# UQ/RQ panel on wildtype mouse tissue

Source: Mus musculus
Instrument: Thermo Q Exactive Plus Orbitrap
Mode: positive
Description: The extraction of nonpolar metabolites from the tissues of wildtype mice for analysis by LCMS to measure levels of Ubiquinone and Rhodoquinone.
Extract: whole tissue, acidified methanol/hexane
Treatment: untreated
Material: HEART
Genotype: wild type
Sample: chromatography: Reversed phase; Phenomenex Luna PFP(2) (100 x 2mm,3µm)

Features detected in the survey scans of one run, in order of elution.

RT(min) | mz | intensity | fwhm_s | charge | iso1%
0.47 | 847.478 | 1.3e4 | 8 | 1 | 84
0.47 | 744.556 | 2.6e4 | 4 | 1 | 39
0.47 | 702.539 | 2.5e4 | 2 | - | -
0.47 | 820.602 | 2.0e4 | 1 | - | -
0.47 | 740.524 | 1.9e4 | 3 | 1 | 55
0.47 | 907.602 | 1.5e4 | 5 | - | -
0.47 | 721.558 | 1.3e4 | 3 | - | -
0.47 | 600.474 | 1.3e4 | 4 | - | -
0.47 | 658.507 | 1.1e4 | 4 | - | -
0.47 | 829.711 | 1.1e4 | 4 | - | -
0.47 | 730.562 | 1.7e4 | 5 | - | -
0.47 | 672.524 | 1.6e4 | 3 | - | -
0.47 | 854.556 | 1.5e4 | 4 | - | -
0.47 | 839.562 | 1.4e4 | 7 | - | -
0.47 | 892.664 | 1.4e4 | 3 | - | -
0.47 | 642.512 | 1.3e4 | 2 | - | -
0.47 | 688.523 | 1.3e4 | 3 | 1 | 53
0.47 | 756.558 | 1.3e4 | 4 | - | -
0.47 | 912.561 | 1.1e4 | 8 | - | -
0.48 | 780.560 | 2.8e4 | 4 | 1 | 46
0.48 | 848.624 | 2.5e4 | 3 | 1 | 41
0.48 | 722.506 | 2.3e4 | 4 | 1 | 53
0.48 | 817.708 | 2.1e4 | 3 | - | -
0.48 | 804.571 | 2.0e4 | 4 | 1 | 58
0.48 | 644.495 | 2.0e4 | 3 | - | -
0.48 | 828.544 | 2.0e4 | 3 | - | -
0.48 | 928.772 | 2.0e4 | 3 | 1 | 71
0.48 | 635.460 | 1.6e4 | 1 | - | -
0.48 | 717.532 | 1.5e4 | 4 | - | -
0.48 | 610.624 | 1.4e4 | 1 | - | -
0.48 | 792.948 | 1.3e4 | 4 | - | -
0.48 | 621.439 | 1.2e4 | 3 | - | -
0.48 | 660.486 | 1.1e4 | 2 | - | -
0.48 | 718.540 | 2.9e4 | 5 | 1 | 57
0.48 | 678.479 | 2.6e4 | 4 | 1 | 45
0.48 | 634.453 | 2.4e4 | 4 | - | -
0.48 | 675.499 | 1.7e4 | 3 | 1 | 40
0.48 | 601.518 | 1.7e4 | 2 | - | -
0.48 | 917.570 | 1.5e4 | 1 | - | -
0.48 | 614.483 | 1.4e4 | 3 | - | -
0.48 | 792.163 | 1.4e4 | 2 | - | -
0.48 | 736.573 | 1.4e4 | 5 | - | -
0.48 | 652.418 | 1.3e4 | 2 | - | -
0.48 | 833.442 | 1.3e4 | 2 | - | -
0.48 | 902.756 | 1.3e4 | 1 | - | -
0.48 | 847.624 | 1.2e4 | 3 | - | -
0.48 | 655.564 | 1.1e4 | 6 | - | -
0.48 | 892.480 | 2.5e4 | 7 | - | -
0.48 | 727.547 | 2.1e4 | 4 | 1 | 57
0.48 | 616.463 | 1.2e4 | 5 | - | -
0.48 | 902.572 | 1.2e4 | 5 | - | -
0.48 | 865.576 | 1.1e4 | 4 | - | -
0.48 | 863.562 | 2.3e4 | 19 | - | -
0.48 | 608.387 | 2.0e4 | 2 | - | -
0.48 | 703.539 | 1.8e4 | 4 | - | -
0.48 | 846.631 | 1.6e4 | 3 | - | -
0.48 | 890.593 | 1.3e4 | 3 | - | -
0.48 | 696.434 | 1.2e4 | 1 | - | -
0.48 | 626.520 | 1.1e4 | 7 | - | -
0.49 | 881.588 | 1.2e4 | 5 | - | -
0.49 | 876.505 | 1.9e4 | 6 | 1 | 65
0.49 | 893.486 | 1.5e4 | 6 | - | -
0.49 | 907.592 | 1.3e4 | 2 | - | -
0.49 | 860.527 | 1.2e4 | 4 | - | -
0.49 | 721.562 | 1.1e4 | 1 | - | -
0.49 | 846.474 | 2.2e4 | 9 | - | -
0.49 | 601.525 | 1.6e4 | 3 | - | -
0.49 | 702.533 | 1.2e4 | 3 | - | -
0.51 | 890.578 | 1.2e4 | 1 | - | -
0.51 | 931.526 | 1.2e4 | 4 | - | -
0.51 | 845.678 | 1.1e4 | 2 | - | -
0.52 | 907.601 | 1.1e4 | 3 | - | -
0.52 | 763.542 | 2.2e4 | 1 | - | -
0.52 | 814.666 | 1.2e4 | 2 | - | -
0.53 | 870.696 | 1.5e4 | 2 | - | -
0.59 | 880.580 | 1.2e4 | 2 | - | -
0.60 | 762.568 | 2.5e4 | 1 | - | -
0.61 | 892.478 | 1.6e4 | 2 | - | -
0.62 | 931.528 | 1.2e4 | 4 | - | -
0.62 | 813.543 | 2.7e4 | 3 | - | -
0.62 | 846.623 | 1.1e4 | 2 | - | -
0.62 | 813.684 | 2.0e4 | 2 | - | -
0.63 | 779.550 | 1.3e4 | 7 | - | -
0.63 | 743.543 | 1.3e4 | 20 | - | -
0.63 | 864.569 | 1.3e4 | 3 | - | -
0.63 | 877.516 | 1.1e4 | 6 | - | -
0.63 | 752.551 | 2.6e4 | 15 | 1 | 31
0.63 | 763.543 | 2.4e4 | 5 | - | -
0.63 | 838.541 | 2.3e4 | 6 | - | -
0.63 | 725.529 | 1.9e4 | 7 | - | -
0.64 | 870.700 | 1.6e4 | 6 | - | -
0.64 | 908.526 | 1.2e4 | 3 | - | -
0.64 | 785.588 | 1.4e4 | 34 | - | -
0.64 | 716.530 | 1.5e4 | 16 | - | -
0.64 | 847.478 | 1.3e4 | 9 | - | -
0.64 | 700.530 | 2.4e4 | 31 | - | -
0.64 | 814.666 | 1.1e4 | 2 | - | -
0.64 | 730.558 | 1.1e4 | 2 | - | -
0.65 | 742.540 | 2.8e4 | 28 | - | -
0.65 | 832.605 | 1.7e4 | 3 | - | -
0.66 | 767.546 | 2.3e4 | 28 | - | -
0.66 | 701.528 | 1.3e4 | 8 | - | -
0.66 | 860.523 | 1.2e4 | 10 | - | -
0.66 | 793.860 | 1.2e4 | 8 | - | -
0.66 | 616.464 | 2.2e4 | 2 | 1 | 38
0.66 | 702.535 | 1.1e4 | 21 | - | -
0.67 | 892.479 | 2.1e4 | 7 | - | -
0.67 | 778.550 | 2.0e4 | 13 | - | -
0.67 | 746.572 | 2.1e4 | 15 | - | -
0.67 | 832.587 | 1.7e4 | 5 | - | -
0.67 | 770.556 | 1.6e4 | 10 | - | -
0.68 | 846.633 | 1.4e4 | 8 | - | -
0.68 | 893.485 | 1.3e4 | 10 | - | -
0.68 | 839.559 | 1.3e4 | 2 | - | -
0.68 | 678.473 | 1.2e4 | 3 | - | -
0.68 | 871.699 | 1.2e4 | 9 | - | -
0.68 | 763.551 | 2.3e4 | 2 | - | -
0.68 | 845.680 | 1.4e4 | 5 | - | -
0.69 | 708.505 | 2.3e4 | 11 | - | -
0.69 | 602.277 | 1.5e4 | 3 | - | -
0.69 | 845.695 | 1.5e4 | 2 | - | -
0.69 | 616.187 | 2.2e4 | 2 | 1 | 35
0.69 | 674.504 | 1.3e4 | 2 | - | -
0.70 | 648.198 | 1.4e4 | 2 | 1 | 31
0.70 | 626.216 | 1.9e4 | 2 | - | -
0.70 | 621.215 | 1.3e4 | 2 | - | -
0.70 | 813.677 | 2.1e4 | 1 | - | -
0.70 | 632.227 | 1.2e4 | 2 | - | -
0.71 | 832.601 | 1.8e4 | 2 | - | -
0.71 | 763.566 | 1.6e4 | 2 | - | -
0.71 | 907.601 | 1.4e4 | 6 | - | -
0.71 | 600.471 | 1.1e4 | 2 | - | -
0.71 | 881.591 | 1.5e4 | 1 | - | -
0.71 | 820.587 | 1.2e4 | 10 | - | -
0.71 | 732.552 | 1.3e4 | 4 | 1 | 41
0.71 | 614.458 | 1.2e4 | 2 | - | -
0.72 | 881.606 | 1.9e4 | 3 | - | -
0.73 | 789.625 | 2.3e4 | 16 | - | -
0.73 | 722.507 | 1.4e4 | 32 | - | -
0.73 | 902.570 | 1.2e4 | 5 | - | -
0.74 | 832.242 | 1.5e4 | 46 | - | -
0.74 | 693.524 | 1.2e4 | 17 | - | -
0.74 | 882.599 | 1.2e4 | 1 | - | -
0.74 | 680.482 | 2.2e4 | 4 | 1 | 53
0.75 | 813.692 | 2.2e4 | 5 | - | -
0.75 | 907.602 | 1.2e4 | 4 | - | -
0.76 | 831.509 | 2.1e4 | 9 | - | -
0.76 | 833.441 | 1.4e4 | 3 | - | -
0.77 | 845.681 | 1.4e4 | 16 | - | -
0.77 | 856.580 | 1.9e4 | 7 | 1 | 52
0.77 | 848.621 | 1.2e4 | 29 | - | -
0.78 | 832.605 | 1.9e4 | 8 | - | -
0.78 | 832.584 | 1.2e4 | 4 | - | -
0.79 | 634.451 | 1.5e4 | 21 | 1 | 34
0.79 | 881.587 | 1.2e4 | 2 | - | -
0.79 | 890.583 | 1.1e4 | 5 | - | -
0.79 | 730.558 | 1.1e4 | 8 | - | -
0.79 | 870.706 | 1.4e4 | 3 | - | -
0.80 | 813.685 | 2.0e4 | 3 | - | -
0.80 | 763.554 | 1.9e4 | 1 | - | -
0.80 | 860.515 | 1.4e4 | 1 | - | -
0.81 | 763.542 | 2.1e4 | 3 | - | -
0.82 | 833.593 | 1.2e4 | 17 | - | -
0.83 | 726.542 | 2.6e4 | 53 | - | -
0.83 | 859.527 | 1.2e4 | 14 | - | -
0.83 | 860.526 | 1.2e4 | 17 | - | -
0.83 | 813.697 | 1.8e4 | 2 | - | -
0.84 | 753.552 | 1.1e4 | 5 | - | -
0.84 | 763.557 | 1.7e4 | 3 | - | -
0.84 | 881.584 | 1.1e4 | 2 | - | -
0.84 | 846.474 | 2.1e4 | 36 | - | -
0.84 | 856.569 | 1.3e4 | 4 | - | -
0.86 | 863.561 | 2.1e4 | 28 | - | -
0.86 | 846.629 | 1.3e4 | 8 | - | -
0.86 | 942.487 | 1.1e4 | 14 | - | -
0.86 | 848.474 | 1.1e4 | 13 | - | -
0.87 | 708.505 | 2.2e4 | 7 | - | -
0.87 | 839.560 | 1.1e4 | 9 | - | -
0.87 | 792.860 | 2.6e4 | 67 | 1 | 45
0.88 | 813.541 | 2.9e4 | 22 | - | -
0.88 | 824.601 | 1.6e4 | 2 | - | -
0.88 | 768.248 | 1.6e4 | 1 | - | -
0.88 | 768.773 | 1.5e4 | 1 | - | -
0.89 | 619.519 | 2.1e4 | 2 | 1 | 32
0.89 | 768.829 | 2.0e4 | 2 | - | -
0.89 | 789.611 | 1.9e4 | 2 | - | -
0.89 | 825.605 | 1.1e4 | 1 | - | -
0.89 | 832.588 | 1.7e4 | 3 | - | -
0.90 | 828.543 | 1.1e4 | 17 | - | -
0.90 | 941.483 | 1.7e4 | 35 | - | -
0.90 | 792.799 | 2.2e4 | 54 | - | -
0.91 | 838.541 | 2.5e4 | 8 | - | -
0.92 | 753.543 | 1.3e4 | 3 | - | -
0.93 | 854.550 | 1.2e4 | 7 | - | -
0.93 | 880.597 | 2.4e4 | 7 | - | -
0.93 | 877.514 | 1.4e4 | 40 | - | -
0.95 | 792.311 | 2.2e4 | 58 | - | -
0.95 | 813.689 | 2.1e4 | 9 | - | -
0.95 | 708.504 | 2.3e4 | 62 | - | -
0.96 | 831.507 | 1.8e4 | 10 | - | -
0.96 | 881.587 | 1.1e4 | 4 | - | -
0.96 | 832.588 | 1.4e4 | 4 | - | -
0.96 | 876.506 | 2.6e4 | 53 | - | -
0.96 | 839.555 | 1.2e4 | 5 | - | -
0.97 | 732.554 | 1.3e4 | 7 | - | -
0.97 | 907.604 | 1.2e4 | 9 | - | -
0.98 | 804.568 | 1.2e4 | 13 | - | -
0.98 | 780.562 | 1.4e4 | 66 | - | -
0.99 | 813.679 | 1.9e4 | 2 | - | -
0.99 | 832.606 | 1.5e4 | 2 | - | -
0.99 | 845.680 | 1.5e4 | 1 | - | -
0.99 | 931.530 | 1.2e4 | 5 | - | -
0.99 | 840.569 | 2.2e4 | 1 | - | -
0.99 | 688.523 | 1.7e4 | 5 | - | -
0.99 | 716.533 | 1.1e4 | 22 | - | -
0.99 | 763.546 | 1.6e4 | 1 | - | -
1.01 | 709.507 | 1.1e4 | 5 | - | -
1.01 | 792.250 | 2.6e4 | 67 | - | -
1.02 | 644.496 | 2.2e4 | 5 | - | -
1.02 | 846.628 | 1.1e4 | 1 | - | -
1.03 | 813.692 | 2.1e4 | 4 | - | -
1.04 | 610.184 | 1.6e4 | 49 | - | -
1.04 | 693.524 | 1.3e4 | 35 | - | -
1.05 | 832.606 | 1.6e4 | 2 | - | -
1.05 | 880.595 | 2.3e4 | 8 | - | -
1.06 | 832.583 | 1.2e4 | 1 | - | -
1.06 | 854.564 | 1.1e4 | 1 | - | -
1.06 | 600.468 | 2.1e4 | 5 | - | -
1.06 | 931.527 | 1.2e4 | 4 | - | -
1.06 | 908.525 | 1.2e4 | 20 | - | -
1.06 | 831.509 | 1.8e4 | 10 | - | -
1.07 | 857.585 | 1.1e4 | 3 | - | -
1.07 | 813.695 | 1.9e4 | 1 | - | -
1.08 | 845.680 | 1.4e4 | 26 | - | -
1.08 | 747.573 | 1.2e4 | 8 | - | -
1.08 | 654.549 | 1.2e4 | 2 | - | -
1.09 | 881.587 | 1.2e4 | 1 | - | -
1.10 | 881.571 | 1.1e4 | 2 | - | -
1.10 | 832.605 | 1.6e4 | 2 | - | -
1.10 | 860.525 | 1.3e4 | 7 | - | -
1.11 | 727.546 | 1.4e4 | 8 | - | -
1.12 | 820.586 | 1.5e4 | 21 | - | -
1.12 | 846.631 | 1.1e4 | 3 | - | -
1.12 | 813.541 | 2.7e4 | 10 | - | -
1.12 | 846.622 | 1.1e4 | 1 | - | -
1.13 | 702.536 | 2.0e4 | 4 | - | -
1.13 | 892.475 | 1.6e4 | 2 | - | -
1.13 | 703.539 | 1.5e4 | 3 | - | -
1.13 | 870.710 | 1.5e4 | 2 | - | -
1.13 | 881.588 | 1.2e4 | 4 | - | -
1.13 | 778.557 | 1.8e4 | 14 | - | -
1.14 | 820.590 | 1.4e4 | 1 | - | -
1.14 | 832.606 | 1.6e4 | 3 | - | -
1.16 | 813.688 | 2.1e4 | 8 | - | -
1.16 | 778.565 | 1.8e4 | 2 | 1 | 45
1.16 | 832.584 | 1.2e4 | 2 | - | -
1.16 | 820.586 | 1.6e4 | 22 | - | -
1.17 | 658.510 | 2.6e4 | 3 | - | -
1.17 | 804.562 | 1.1e4 | 2 | - | -
1.17 | 787.462 | 1.1e4 | 7 | - | -
1.18 | 863.562 | 2.1e4 | 18 | - | -
1.19 | 856.579 | 1.6e4 | 11 | - | -
1.19 | 763.589 | 1.3e4 | 2 | - | -
1.20 | 870.697 | 1.8e4 | 47 | - | -
1.20 | 732.555 | 1.1e4 | 10 | - | -
1.21 | 700.530 | 1.8e4 | 21 | 1 | 63
1.21 | 892.481 | 1.7e4 | 17 | - | -
1.22 | 763.577 | 1.3e4 | 3 | - | -
1.22 | 813.692 | 2.3e4 | 2 | - | -
1.23 | 856.573 | 1.7e4 | 3 | - | -
1.24 | 831.510 | 1.5e4 | 15 | - | -
1.25 | 881.573 | 1.1e4 | 3 | - | -
1.26 | 771.568 | 1.4e4 | 3 | - | -
1.26 | 832.607 | 1.8e4 | 1 | - | -
1.27 | 813.683 | 1.9e4 | 2 | - | -
1.27 | 771.561 | 1.7e4 | 12 | - | -
1.27 | 911.556 | 1.9e4 | 14 | - | -
1.28 | 880.597 | 2.3e4 | 9 | - | -
1.28 | 740.528 | 1.1e4 | 23 | - | -
1.29 | 832.586 | 1.3e4 | 5 | - | -
1.30 | 854.544 | 1.2e4 | 3 | - | -
1.31 | 860.527 | 1.2e4 | 7 | - | -
1.31 | 716.539 | 1.1e4 | 9 | - | -
1.32 | 719.543 | 2.9e4 | 83 | - | -
1.34 | 763.586 | 1.2e4 | 5 | - | -
1.35 | 672.523 | 1.5e4 | 8 | - | -
1.35 | 832.605 | 1.6e4 | 2 | - | -
1.36 | 813.692 | 2.1e4 | 8 | - | -
1.37 | 832.590 | 1.6e4 | 3 | - | -
1.38 | 814.666 | 1.2e4 | 2 | - | -
1.39 | 813.684 | 2.4e4 | 3 | - | -
1.40 | 838.540 | 2.7e4 | 54 | - | -
1.41 | 763.592 | 1.4e4 | 10 | - | -
1.42 | 856.580 | 1.6e4 | 4 | - | -
1.42 | 880.599 | 2.2e4 | 37 | - | -
1.43 | 864.564 | 1.2e4 | 5 | - | -
1.44 | 848.622 | 1.2e4 | 17 | - | -
1.44 | 863.564 | 2.1e4 | 61 | - | -
1.44 | 804.574 | 1.2e4 | 4 | - | -
1.45 | 881.589 | 1.1e4 | 3 | - | -
1.45 | 832.585 | 1.3e4 | 4 | - | -
1.45 | 908.529 | 1.1e4 | 3 | - | -
1.47 | 813.681 | 2.0e4 | 3 | - | -
1.47 | 931.529 | 1.1e4 | 9 | - | -
1.49 | 871.700 | 1.3e4 | 11 | - | -
1.49 | 907.602 | 1.1e4 | 24 | - | -
1.50 | 813.689 | 1.9e4 | 2 | - | -
1.50 | 845.688 | 1.6e4 | 2 | - | -
1.52 | 809.587 | 1.8e4 | 58 | - | -
1.53 | 804.568 | 1.1e4 | 5 | - | -
1.53 | 813.682 | 1.9e4 | 1 | - | -
1.53 | 856.581 | 1.7e4 | 7 | - | -
1.53 | 832.603 | 1.5e4 | 3 | - | -
1.53 | 890.583 | 1.1e4 | 16 | - | -
1.54 | 820.586 | 1.3e4 | 3 | - | -
1.54 | 839.559 | 1.1e4 | 18 | - | -
1.57 | 630.551 | 1.7e4 | 138 | - | -
1.57 | 845.680 | 1.4e4 | 30 | - | -
1.58 | 870.699 | 1.7e4 | 9 | - | -
1.58 | 809.588 | 1.6e4 | 2 | - | -
1.60 | 864.567 | 1.2e4 | 5 | - | -
1.60 | 856.576 | 1.4e4 | 2 | - | -
1.61 | 856.587 | 1.5e4 | 1 | - | -
1.62 | 763.592 | 1.1e4 | 4 | - | -
1.63 | 832.602 | 1.8e4 | 5 | - | -
1.64 | 858.525 | 1.2e4 | 1 | - | -
1.64 | 785.592 | 1.1e4 | 2 | - | -
1.64 | 616.177 | 2.0e4 | 7 | - | -
1.64 | 804.570 | 1.2e4 | 12 | - | -
1.64 | 881.587 | 1.1e4 | 7 | - | -
1.64 | 856.577 | 1.6e4 | 3 | 1 | 52
1.65 | 820.585 | 1.1e4 | 9 | - | -
1.66 | 771.570 | 2.6e4 | 8 | - | -
1.67 | 617.181 | 1.2e4 | 7 | - | -
1.68 | 813.689 | 2.2e4 | 12 | - | -
1.68 | 856.580 | 1.5e4 | 2 | - | -
1.69 | 911.557 | 1.9e4 | 33 | 1 | 47
1.69 | 861.529 | 1.3e4 | 4 | 1 | 78
1.70 | 813.696 | 1.8e4 | 3 | - | -
1.70 | 848.475 | 1.1e4 | 8 | - | -
1.71 | 864.560 | 1.2e4 | 3 | - | -
1.72 | 820.600 | 1.5e4 | 1 | - | -
1.73 | 852.510 | 1.5e4 | 11 | - | -
1.73 | 860.517 | 2.1e4 | 9 | - | -
1.73 | 870.711 | 1.4e4 | 1 | - | -
1.73 | 861.531 | 1.3e4 | 4 | - | -
1.73 | 753.557 | 1.2e4 | 18 | - | -
1.74 | 780.570 | 1.1e4 | 2 | - | -
1.74 | 931.530 | 1.2e4 | 1 | - | -
1.75 | 892.483 | 1.1e4 | 15 | - | -
1.76 | 813.685 | 2.1e4 | 2 | - | -
1.76 | 877.513 | 1.4e4 | 9 | 1 | 48
1.76 | 856.571 | 1.4e4 | 5 | - | -
1.79 | 813.696 | 1.7e4 | 1 | - | -
1.79 | 831.515 | 1.3e4 | 10 | - | -
1.80 | 926.517 | 1.5e4 | 14 | - | -
1.80 | 856.583 | 1.6e4 | 3 | - | -
1.81 | 813.683 | 2.2e4 | 5 | - | -
1.81 | 820.587 | 1.3e4 | 17 | - | -
1.82 | 846.629 | 1.1e4 | 13 | - | -
1.82 | 764.526 | 2.0e4 | 10 | - | -
1.83 | 817.701 | 1.4e4 | 102 | - | -
1.85 | 856.572 | 1.3e4 | 2 | 1 | 64
1.86 | 876.514 | 1.4e4 | 6 | - | -
1.86 | 831.511 | 1.1e4 | 2 | - | -
1.86 | 828.547 | 1.1e4 | 1 | - | -
1.86 | 856.585 | 1.5e4 | 1 | - | -
1.86 | 832.602 | 1.5e4 | 2 | - | -
1.88 | 856.573 | 1.5e4 | 4 | - | -
1.88 | 763.610 | 1.4e4 | 3 | - | -
1.88 | 830.527 | 1.6e4 | 1 | - | -
1.89 | 774.540 | 2.2e4 | 39 | - | -
1.89 | 881.593 | 1.1e4 | 1 | - | -
1.89 | 693.523 | 1.1e4 | 6 | - | -
1.90 | 832.600 | 1.8e4 | 2 | - | -
1.90 | 780.565 | 1.4e4 | 17 | - | -
1.90 | 870.697 | 1.4e4 | 13 | 1 | 63
1.92 | 813.687 | 2.1e4 | 10 | - | -
1.92 | 804.573 | 1.3e4 | 5 | - | -
1.92 | 796.566 | 2.0e4 | 5 | - | -
1.92 | 763.596 | 1.1e4 | 3 | - | -
1.93 | 830.525 | 1.5e4 | 1 | - | -
1.93 | 907.602 | 1.2e4 | 17 | - | -
1.93 | 870.698 | 1.6e4 | 8 | - | -
1.93 | 792.859 | 1.1e4 | 3 | - | -
1.93 | 716.538 | 1.1e4 | 12 | - | -
1.94 | 813.697 | 1.9e4 | 2 | - | -
1.94 | 832.599 | 1.7e4 | 3 | - | -
1.94 | 860.520 | 1.2e4 | 29 | - | -
1.94 | 693.528 | 1.1e4 | 3 | - | -
1.95 | 856.584 | 1.7e4 | 4 | - | -
1.97 | 771.571 | 2.4e4 | 47 | - | -
1.98 | 830.556 | 1.6e4 | 1 | - | -
1.98 | 763.607 | 1.5e4 | 1 | - | -
2.00 | 764.525 | 2.1e4 | 24 | - | -
2.00 | 831.559 | 1.1e4 | 3 | - | -
2.01 | 832.587 | 1.7e4 | 4 | - | -
2.02 | 830.558 | 1.6e4 | 1 | - | -
2.02 | 708.508 | 1.7e4 | 1 | 1 | 64
2.02 | 763.594 | 1.3e4 | 4 | - | -
